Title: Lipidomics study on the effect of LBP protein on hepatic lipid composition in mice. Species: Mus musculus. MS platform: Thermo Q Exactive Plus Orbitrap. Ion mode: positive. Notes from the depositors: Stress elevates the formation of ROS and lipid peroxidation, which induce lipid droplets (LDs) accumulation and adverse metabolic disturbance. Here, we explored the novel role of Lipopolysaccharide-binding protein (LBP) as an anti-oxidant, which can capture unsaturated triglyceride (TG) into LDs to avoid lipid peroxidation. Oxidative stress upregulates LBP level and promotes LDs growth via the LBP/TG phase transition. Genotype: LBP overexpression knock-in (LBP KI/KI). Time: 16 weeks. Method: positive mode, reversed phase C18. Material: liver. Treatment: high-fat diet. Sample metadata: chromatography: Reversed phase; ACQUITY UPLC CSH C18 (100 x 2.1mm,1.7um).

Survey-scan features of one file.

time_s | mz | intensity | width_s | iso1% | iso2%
915 | 838.6972 | 1.4e5 | 19 | 67 | -
915 | 930.7966 | 1.4e5 | 17 | - | -
915 | 630.6219 | 1.3e5 | 8 | - | -
915 | 843.6523 | 1.3e5 | 22 | 51 | -
915 | 909.6981 | 1.2e5 | 17 | 64 | -
915 | 929.7976 | 1.0e5 | 15 | - | -
915 | 958.8483 | 8.1e4 | 14 | - | -
918 | 522.5637 | 7.2e5 | 5 | 37 | -
919 | 943.7428 | 2.6e5 | 7 | 70 | -
919 | 1491.0159 | 1.6e5 | 7 | 85 | -
919 | 939.7898 | 1.1e5 | 5 | - | -
921 | 985.7161 | 6.1e5 | 7 | 58 | -
921 | 882.7662 | 2.4e5 | 21 | - | -
921 | 963.7340 | 2.2e5 | 6 | - | -
921 | 911.6595 | 1.0e5 | 14 | 69 | -
922 | 897.7565 | 7.4e5 | 10 | 56 | 23
922 | 980.7607 | 3.9e5 | 8 | 63 | -
922 | 972.7786 | 2.7e5 | 7 | - | -
922 | 1445.9522 | 2.5e5 | 8 | 94 | 46
922 | 793.6361 | 1.9e5 | 10 | 51 | -
922 | 783.6155 | 9.9e4 | 8 | - | -
922 | 1022.7849 | 7.3e4 | 6 | - | -
923 | 690.7890 | 4.2e5 | 7 | - | -
923 | 923.7718 | 3.8e5 | 10 | 51 | -
923 | 893.8018 | 3.1e5 | 14 | 38 | -
923 | 940.7449 | 2.5e5 | 6 | 66 | -
923 | 573.4906 | 2.4e5 | 10 | - | -
923 | 788.6800 | 2.3e5 | 12 | 57 | -
923 | 1423.9703 | 1.8e5 | 7 | 75 | -
923 | 1008.7907 | 1.2e5 | 7 | - | -
923 | 946.7026 | 1.1e5 | 14 | - | -
925 | 1440.9972 | 5.3e5 | 10 | 88 | 43
925 | 365.1068 | 3.8e5 | 53 | - | -
925 | 908.7961 | 3.8e5 | 11 | 67 | -
925 | 920.8277 | 3.4e5 | 7 | 52 | -
925 | 819.6512 | 3.2e5 | 21 | 65 | -
925 | 864.7123 | 3.2e5 | 8 | 71 | -
925 | 936.8183 | 2.5e5 | 7 | - | -
925 | 934.8153 | 2.0e5 | 10 | 81 | -
925 | 946.8424 | 1.7e5 | 7 | - | -
925 | 933.8242 | 1.2e5 | 11 | - | -
925 | 870.6711 | 1.1e5 | 14 | - | -
925 | 959.8474 | 9.7e4 | 8 | - | -
925 | 642.6068 | 8.9e4 | 8 | - | -
925 | 699.6000 | 8.1e4 | 8 | - | -
925 | 614.4125 | 7.9e4 | 43 | - | -
926 | 1449.9860 | 2.4e6 | 5 | 85 | 45
926 | 1493.9477 | 9.4e5 | 7 | 99 | 45
926 | 814.6964 | 8.8e5 | 8 | 58 | -
926 | 966.7592 | 8.6e5 | 7 | 77 | -
926 | 1515.9316 | 4.3e5 | 7 | 86 | 38
926 | 1487.9362 | 2.0e5 | 5 | 123 | -
926 | 712.6492 | 2.0e5 | 12 | 60 | -
926 | 1509.9184 | 1.9e5 | 5 | - | -
926 | 1503.9081 | 1.6e5 | 5 | 99 | -
926 | 1525.8872 | 1.4e5 | 5 | - | -
926 | 872.7753 | 1.3e5 | 14 | - | -
926 | 869.6677 | 1.3e5 | 24 | - | -
926 | 271.1915 | 9.8e4 | 51 | - | -
926 | 835.6263 | 9.8e4 | 15 | - | -
926 | 255.1603 | 8.8e4 | 184 | - | -
928 | 912.7694 | 4.7e5 | 8 | - | -
928 | 869.7458 | 3.0e5 | 8 | - | -
928 | 446.3498 | 1.1e5 | 49 | - | -
928 | 233.1912 | 9.4e4 | 183 | - | -
928 | 329.2701 | 8.2e4 | 187 | - | -
928 | 615.5785 | 7.7e4 | 28 | - | -
928 | 236.1686 | 7.3e4 | 28 | - | -
929 | 938.7849 | 1.7e6 | 5 | 60 | -
929 | 840.7118 | 1.7e6 | 21 | 58 | -
929 | 738.6647 | 6.5e5 | 7 | 47 | 18
929 | 992.7759 | 5.7e5 | 7 | 71 | 59
929 | 966.8136 | 4.8e5 | 5 | 66 | -
929 | 743.6199 | 3.2e5 | 8 | - | -
929 | 965.7975 | 3.1e5 | 5 | - | -
929 | 692.6019 | 2.8e5 | 7 | - | -
929 | 997.7316 | 2.5e5 | 8 | 70 | 31
929 | 666.5858 | 2.2e5 | 6 | - | -
929 | 776.6798 | 1.9e5 | 5 | - | -
930 | 845.6667 | 9.7e5 | 20 | 59 | -
930 | 861.6402 | 2.3e5 | 18 | 63 | -
930 | 808.7058 | 2.0e5 | 6 | - | -
930 | 1517.0322 | 1.5e5 | 6 | 100 | -
930 | 936.7666 | 8.6e4 | 7 | - | -
932 | 1493.0280 | 1.8e6 | 8 | 96 | 49
932 | 764.6799 | 1.1e6 | 7 | 45 | 24
932 | 1497.9820 | 8.2e5 | 6 | 103 | 49
932 | 625.5226 | 7.0e5 | 8 | 40 | -
932 | 769.6352 | 5.7e5 | 7 | 63 | -
932 | 1476.0002 | 5.2e5 | 8 | 81 | 41
932 | 1519.9604 | 3.2e5 | 6 | 76 | 56
932 | 1541.9468 | 1.4e5 | 7 | - | -
933 | 790.6956 | 9.1e5 | 21 | 56 | -
933 | 795.6511 | 5.3e5 | 19 | 51 | -
933 | 834.7215 | 1.7e5 | 7 | - | -
935 | 871.6829 | 1.4e6 | 23 | 57 | -
935 | 966.7591 | 6.6e5 | 6 | - | -
935 | 971.7156 | 4.5e5 | 14 | 68 | -
935 | 887.6564 | 3.4e5 | 20 | 65 | -
935 | 937.6726 | 2.4e5 | 8 | 68 | -
935 | 884.7373 | 1.2e5 | 18 | 64 | -
935 | 811.6244 | 1.0e5 | 13 | - | -
935 | 464.3761 | 7.9e4 | 17 | - | -
936 | 533.5290 | 2.2e6 | 6 | 36 | -
936 | 916.7436 | 1.4e6 | 17 | 60 | -
936 | 1155.3324 | 1.1e6 | 6 | 112 | -
936 | 921.6983 | 8.8e5 | 7 | 68 | -
936 | 1170.3478 | 5.9e5 | 6 | 106 | -
936 | 870.7239 | 1.5e5 | 6 | 81 | -
936 | 366.1999 | 1.3e5 | 93 | - | -
936 | 207.1753 | 1.0e5 | 14 | - | -
936 | 239.2259 | 9.7e4 | 11 | - | -
936 | 281.1759 | 9.0e4 | 186 | - | -
936 | 209.0817 | 8.0e4 | 10 | - | -
937 | 890.7275 | 1.8e6 | 6 | 55 | -
937 | 895.6828 | 1.2e6 | 6 | 57 | -
937 | 911.6576 | 3.7e5 | 6 | 69 | -
937 | 1519.0426 | 2.0e5 | 11 | 97 | -
937 | 802.6967 | 9.9e4 | 14 | - | -
937 | 278.8944 | 9.3e4 | 11 | - | -
937 | 327.2182 | 9.1e4 | 184 | - | -
937 | 237.1495 | 8.1e4 | 27 | - | -
937 | 441.2997 | 8.1e4 | 11 | - | -
937 | 383.3175 | 8.0e4 | 13 | - | -
939 | 913.6719 | 8.4e5 | 15 | - | -
940 | 837.6408 | 1.8e5 | 15 | 63 | -
940 | 311.1277 | 1.1e5 | 150 | - | -
942 | 973.7305 | 1.7e6 | 7 | 65 | -
942 | 989.7041 | 5.0e5 | 6 | 66 | -
942 | 829.7294 | 2.9e5 | 80 | - | -
942 | 295.9579 | 1.3e5 | 193 | - | -
942 | 904.7441 | 1.0e5 | 21 | - | -
943 | 864.7681 | 4.2e5 | 13 | 48 | -
943 | 828.7118 | 1.4e5 | 7 | - | -
944 | 918.8113 | 1.2e6 | 7 | 62 | 21
944 | 917.8000 | 9.3e5 | 9 | - | -
944 | 1443.0112 | 7.4e5 | 9 | 86 | 37
944 | 931.8112 | 4.9e5 | 9 | 77 | 37
944 | 960.8626 | 4.8e5 | 9 | 72 | -
944 | 974.8770 | 4.5e5 | 7 | 76 | -
944 | 1447.9652 | 2.8e5 | 7 | 80 | -
944 | 860.7359 | 2.8e5 | 9 | 48 | -
944 | 752.6794 | 2.4e5 | 6 | - | -
944 | 854.7274 | 2.3e5 | 22 | - | -
944 | 1425.9851 | 2.1e5 | 6 | 99 | -
944 | 1027.8574 | 2.0e5 | 11 | - | -
944 | 658.5142 | 8.5e4 | 15 | - | -
946 | 947.7138 | 2.2e6 | 7 | 69 | -
946 | 970.7859 | 2.0e6 | 7 | - | -
946 | 916.7992 | 9.8e5 | 9 | - | -
946 | 1495.9594 | 6.9e5 | 6 | 96 | -
946 | 962.8235 | 5.9e5 | 8 | 66 | -
946 | 914.6757 | 5.2e5 | 15 | - | -
946 | 963.6871 | 4.8e5 | 13 | 77 | -
946 | 369.3531 | 3.4e5 | 8 | - | -
946 | 944.8282 | 2.8e5 | 7 | 62 | -
946 | 518.4076 | 2.3e5 | 13 | - | -
946 | 943.8136 | 2.0e5 | 13 | - | -
946 | 1026.8542 | 1.9e5 | 6 | - | -
946 | 934.7669 | 1.7e5 | 17 | 64 | -
946 | 1489.9507 | 1.6e5 | 7 | - | -
946 | 986.8778 | 1.6e5 | 10 | - | -
946 | 957.8284 | 1.4e5 | 11 | - | -
946 | 1505.9251 | 1.4e5 | 6 | - | -
946 | 223.1823 | 1.3e5 | 13 | - | -
946 | 253.1810 | 1.2e5 | 137 | - | -
946 | 290.2701 | 1.1e5 | 35 | - | -
946 | 708.5157 | 1.1e5 | 43 | - | -
946 | 1000.8952 | 1.1e5 | 10 | - | -
946 | 911.7968 | 8.1e4 | 13 | - | -
947 | 1517.9458 | 3.4e5 | 8 | 82 | 67
947 | 900.8068 | 2.6e5 | 17 | - | -
947 | 905.8388 | 2.1e5 | 9 | - | -
947 | 304.2495 | 1.3e5 | 44 | - | -
947 | 213.1859 | 1.0e5 | 43 | - | -
949 | 939.6877 | 1.8e6 | 14 | 63 | -
949 | 988.8382 | 1.1e6 | 8 | 71 | -
949 | 1003.8562 | 9.1e5 | 15 | - | -
949 | 886.7521 | 7.7e5 | 7 | 73 | -
949 | 960.7879 | 5.4e5 | 7 | 51 | -
949 | 229.6859 | 3.3e5 | 14 | - | -
949 | 804.7111 | 3.3e5 | 10 | 57 | -
949 | 959.7845 | 3.2e5 | 8 | - | -
949 | 627.5379 | 2.8e5 | 10 | - | -
949 | 914.7800 | 2.8e5 | 13 | 79 | -
949 | 724.7217 | 2.3e5 | 6 | - | -
949 | 229.9368 | 2.1e5 | 11 | - | -
949 | 942.8110 | 2.0e5 | 20 | - | -
949 | 217.1960 | 1.9e5 | 29 | - | -
949 | 284.2959 | 1.8e5 | 58 | - | -
949 | 229.6930 | 1.8e5 | 11 | - | -
949 | 913.7682 | 1.8e5 | 8 | - | -
949 | 909.8711 | 1.3e5 | 40 | - | -
949 | 492.4071 | 1.1e5 | 49 | - | -
949 | 229.9437 | 1.1e5 | 7 | - | -
949 | 341.2338 | 9.5e4 | 128 | - | -
950 | 1495.0426 | 1.6e6 | 8 | 87 | 40
950 | 1478.0130 | 5.8e5 | 8 | 83 | 44
950 | 625.5226 | 4.8e5 | 7 | - | -
950 | 910.7669 | 4.0e5 | 11 | - | -
950 | 975.8191 | 2.5e5 | 15 | - | -
950 | 1521.9762 | 1.8e5 | 8 | 88 | -
950 | 912.7636 | 1.6e5 | 9 | - | -
950 | 504.3920 | 1.2e5 | 29 | - | -
950 | 853.7291 | 1.0e5 | 22 | - | -
950 | 265.0047 | 9.9e4 | 70 | - | -
950 | 302.3066 | 9.2e4 | 28 | - | -
950 | 239.1654 | 8.0e4 | 200 | - | -
951 | 1499.9945 | 5.0e5 | 11 | 97 | 52
951 | 526.4339 | 2.2e5 | 148 | - | -
951 | 317.1461 | 1.5e5 | 28 | - | -
951 | 243.1241 | 1.2e5 | 202 | - | -
953 | 965.7040 | 9.0e5 | 11 | 61 | -
953 | 830.7274 | 8.3e5 | 12 | 57 | -
953 | 835.6819 | 2.7e5 | 13 | - | -
953 | 907.8540 | 2.1e5 | 20 | - | -
953 | 265.1811 | 1.6e5 | 210 | - | -
953 | 236.1902 | 1.3e5 | 7 | - | -
953 | 225.1858 | 1.3e5 | 28 | - | -
954 | 989.7028 | 2.2e6 | 5 | 60 | 39
954 | 821.6660 | 1.6e6 | 7 | 55 | -
954 | 863.6974 | 2.5e5 | 7 | - | -
954 | 227.1289 | 2.2e5 | 346 | - | -
954 | 328.2489 | 1.4e5 | 39 | - | -
954 | 207.1389 | 1.1e5 | 35 | - | -
954 | 223.1337 | 9.9e4 | 24 | - | -
956 | 994.7904 | 2.2e6 | 5 | 94 | -
956 | 1231.3518 | 8.6e5 | 5 | 95 | -
956 | 999.7464 | 8.5e5 | 5 | 62 | -
956 | 1038.8525 | 7.6e5 | 5 | - | -
956 | 1022.8166 | 3.5e5 | 7 | 65 | -
956 | 1024.8291 | 2.9e5 | 13 | - | -
956 | 283.2278 | 1.6e5 | 42 | - | -
956 | 255.1965 | 9.6e4 | 15 | - | -
957 | 952.8366 | 2.1e6 | 8 | 69 | -
957 | 938.8242 | 2.0e6 | 8 | 61 | -
957 | 889.6714 | 2.0e6 | 16 | 66 | 22
957 | 1002.8535 | 1.2e6 | 14 | - | -
957 | 301.5449 | 4.5e5 | 15 | - | -
957 | 217.1821 | 4.3e5 | 15 | - | -
957 | 551.5975 | 4.1e5 | 4 | - | -
957 | 217.4331 | 2.6e5 | 15 | - | -
957 | 298.2469 | 2.6e5 | 15 | - | -
957 | 217.1887 | 2.3e5 | 16 | - | -
957 | 751.5655 | 2.0e5 | 33 | - | -
957 | 1774.4207 | 1.9e5 | 12 | 125 | -
957 | 281.1757 | 1.4e5 | 13 | - | -
957 | 218.4213 | 1.4e5 | 12 | - | -
957 | 295.2645 | 1.4e5 | 68 | - | -
957 | 496.4229 | 1.2e5 | 39 | - | -
958 | 776.7528 | 1.7e6 | 5 | - | -
958 | 863.6560 | 1.5e6 | 5 | 57 | -
958 | 926.8190 | 1.4e6 | 5 | 67 | -
958 | 912.8075 | 1.3e6 | 5 | 58 | -
958 | 880.7440 | 9.0e5 | 5 | 57 | -
958 | 929.7366 | 4.0e5 | 12 | - | -
958 | 1724.4051 | 3.7e5 | 5 | 108 | -
958 | 210.6783 | 3.2e5 | 8 | - | -
958 | 769.5988 | 2.5e5 | 9 | - | -
958 | 778.6950 | 2.4e5 | 5 | - | -
958 | 227.2016 | 2.2e5 | 88 | - | -
958 | 328.3221 | 2.1e5 | 59 | - | -
958 | 270.2154 | 1.5e5 | 44 | - | -
958 | 331.1619 | 1.5e5 | 113 | - | -
958 | 939.7776 | 1.5e5 | 11 | - | -
958 | 217.4393 | 1.4e5 | 13 | - | -
958 | 836.6878 | 1.3e5 | 11 | - | -
958 | 552.5092 | 1.2e5 | 11 | - | -
958 | 540.4489 | 1.2e5 | 10 | - | -
958 | 1007.8751 | 1.1e5 | 8 | - | -
960 | 856.7420 | 1.9e6 | 21 | - | -
960 | 771.6501 | 9.6e5 | 5 | - | -
960 | 802.7687 | 5.4e5 | 5 | - | -
960 | 861.6980 | 5.4e5 | 17 | 69 | -
960 | 740.6792 | 5.0e5 | 7 | 42 | -
960 | 836.7361 | 3.2e5 | 7 | - | -
960 | 1750.4189 | 3.1e5 | 9 | 122 | -
960 | 954.7503 | 2.5e5 | 12 | - | -
960 | 908.8654 | 2.4e5 | 26 | - | -
960 | 243.0204 | 2.0e5 | 62 | - | -
960 | 796.7406 | 1.9e5 | 13 | - | -
960 | 937.7787 | 1.9e5 | 9 | - | -
960 | 331.2853 | 1.7e5 | 7 | - | -
960 | 394.3541 | 1.3e5 | 40 | - | -
960 | 211.1336 | 1.1e5 | 11 | - | -
961 | 906.7582 | 2.3e6 | 8 | 75 | -
961 | 718.8196 | 1.0e6 | 5 | 57 | -
961 | 911.7142 | 7.8e5 | 5 | 64 | -
961 | 862.7939 | 4.4e5 | 7 | 73 | -
961 | 957.6729 | 2.2e5 | 7 | - | -
961 | 231.1236 | 1.8e5 | 33 | - | -
961 | 357.3015 | 1.8e5 | 71 | - | -
961 | 295.9577 | 1.5e5 | 9 | - | -
961 | 209.1180 | 9.6e4 | 11 | - | -
962 | 932.7735 | 1.2e6 | 9 | 80 | -
962 | 391.2859 | 1.1e6 | 180 | - | -
962 | 1674.3879 | 2.8e5 | 5 | 93 | -
962 | 937.7292 | 2.6e5 | 5 | - | -
962 | 327.0095 | 2.3e5 | 344 | - | -
962 | 772.6173 | 2.3e5 | 8 | - | -
963 | 1475.9967 | 1.3e6 | 6 | 85 | 37
963 | 839.6563 | 1.2e6 | 5 | 55 | -
963 | 204.6783 | 5.9e5 | 6 | - | -
963 | 1700.4026 | 5.1e5 | 6 | 111 | -
963 | 866.7819 | 4.8e5 | 7 | - | -
963 | 859.7565 | 4.6e5 | 9 | - | -
963 | 1100.6260 | 4.0e5 | 4 | - | -
963 | 237.2222 | 3.6e5 | 43 | - | -
963 | 204.6843 | 3.4e5 | 5 | - | -
963 | 961.8013 | 3.4e5 | 12 | - | -
963 | 204.9294 | 3.3e5 | 6 | - | -
963 | 280.0976 | 2.1e5 | 16 | - | -
963 | 283.1916 | 1.8e5 | 212 | - | -
963 | 267.2329 | 1.7e5 | 26 | - | -
965 | 1726.4203 | 1.1e6 | 6 | 123 | -
965 | 1454.0131 | 1.0e6 | 7 | 111 | 42
965 | 1445.0251 | 7.9e5 | 8 | 79 | 54
965 | 301.5432 | 7.3e5 | 18 | - | -
965 | 1650.3887 | 6.7e5 | 9 | - | -
965 | 862.7514 | 5.4e5 | 7 | - | -
965 | 224.9250 | 2.3e5 | 8 | - | -
966 | 211.1819 | 2.1e6 | 10 | 17 | -
966 | 965.7023 | 1.9e6 | 5 | 80 | -
966 | 999.8226 | 1.9e6 | 6 | - | -
966 | 1028.8685 | 1.9e6 | 5 | 61 | -
966 | 694.6161 | 1.4e6 | 7 | 53 | -
966 | 918.8140 | 1.3e6 | 6 | 73 | -
966 | 1014.8523 | 1.2e6 | 7 | 65 | -
966 | 211.4329 | 1.2e6 | 11 | - | -
966 | 1497.0544 | 1.1e6 | 6 | 57 | -
966 | 1777.4398 | 1.1e6 | 5 | - | -
966 | 991.7189 | 9.3e5 | 4 | 61 | -
966 | 547.4739 | 6.6e5 | 6 | - | -
966 | 1054.8834 | 6.4e5 | 4 | - | -
966 | 1776.4327 | 6.2e5 | 6 | - | -
966 | 887.7930 | 4.0e5 | 9 | - | -
966 | 765.5797 | 3.1e5 | 4 | - | -
966 | 258.0986 | 3.0e5 | 23 | - | -
966 | 212.4213 | 2.9e5 | 6 | - | -
967 | 1676.4002 | 1.4e6 | 6 | 91 | 73
967 | 211.1884 | 1.3e6 | 7 | - | -
967 | 211.4390 | 6.5e5 | 10 | - | -
967 | 827.7158 | 5.7e5 | 7 | - | -
967 | 1697.4620 | 5.1e5 | 5 | - | -
967 | 235.2066 | 4.6e5 | 50 | - | -
967 | 978.7581 | 3.5e5 | 9 | - | -
968 | 901.8003 | 2.0e6 | 8 | - | -
968 | 1702.4173 | 1.9e6 | 6 | 121 | 94
968 | 573.4897 | 1.2e6 | 13 | 49 | -
968 | 857.7461 | 1.1e6 | 18 | - | -
968 | 286.2387 | 4.5e5 | 40 | - | -
968 | 855.7381 | 4.2e5 | 9 | - | -
968 | 438.3803 | 3.2e5 | 17 | - | -
970 | 871.8591 | 1.6e6 | 13 | - | -
970 | 537.1686 | 5.4e5 | 90 | - | -
970 | 1724.4812 | 5.4e5 | 5 | - | -
970 | 218.9252 | 4.6e5 | 5 | - | -
970 | 502.4118 | 4.6e5 | 11 | - | -
970 | 462.1479 | 3.3e5 | 15 | - | -
971 | 217.9368 | 2.3e6 | 17 | - | -
971 | 223.6860 | 1.9e6 | 6 | - | -
971 | 1752.4315 | 1.4e6 | 12 | 124 | -
971 | 223.9369 | 1.1e6 | 6 | - | -
971 | 251.2016 | 7.7e5 | 26 | - | -
971 | 871.6814 | 6.6e5 | 8 | - | -
971 | 1749.4853 | 6.4e5 | 7 | - | -
971 | 229.1445 | 5.2e5 | 65 | - | -
971 | 419.3172 | 4.6e5 | 68 | - | -
972 | 870.6582 | 2.1e6 | 17 | 62 | -
972 | 853.7306 | 1.2e6 | 9 | - | -
972 | 599.5059 | 1.2e6 | 12 | - | -
972 | 223.6927 | 8.6e5 | 12 | - | -
972 | 957.8617 | 7.5e5 | 15 | - | -
972 | 255.2327 | 5.3e5 | 44 | - | -
973 | 230.4478 | 2.4e6 | 11 | - | -
973 | 1774.5023 | 1.2e6 | 5 | - | -
973 | 870.6307 | 7.3e5 | 10 | - | -
974 | 301.5451 | 2.3e6 | 7 | - | -
974 | 1016.8685 | 2.2e6 | 8 | 91 | -
974 | 1778.4502 | 1.8e6 | 9 | 113 | -
974 | 975.7484 | 1.8e6 | 5 | - | -
974 | 962.8071 | 1.6e6 | 5 | 61 | -
974 | 961.8005 | 1.5e6 | 6 | - | -
974 | 236.6938 | 1.4e6 | 7 | - | -
974 | 968.7220 | 1.4e6 | 8 | - | -
974 | 236.9448 | 1.1e6 | 7 | - | -
974 | 931.8365 | 9.4e5 | 10 | - | -
974 | 663.4573 | 5.7e5 | 21 | - | -
974 | 242.1215 | 3.8e5 | 17 | - | -
976 | 806.7267 | 2.4e6 | 7 | 62 | -
976 | 217.6927 | 2.2e6 | 15 | - | -
976 | 217.9435 | 1.4e6 | 15 | - | -
976 | 853.8081 | 1.3e6 | 43 | - | -
976 | 854.7344 | 8.6e5 | 10 | - | -
976 | 236.7006 | 6.5e5 | 10 | - | -
976 | 217.1081 | 6.0e5 | 68 | - | -
976 | 219.1759 | 5.1e5 | 13 | - | -
978 | 967.7181 | 1.4e6 | 8 | - | -
978 | 837.6974 | 1.3e6 | 5 | - | -
979 | 852.8043 | 1.9e6 | 46 | - | -
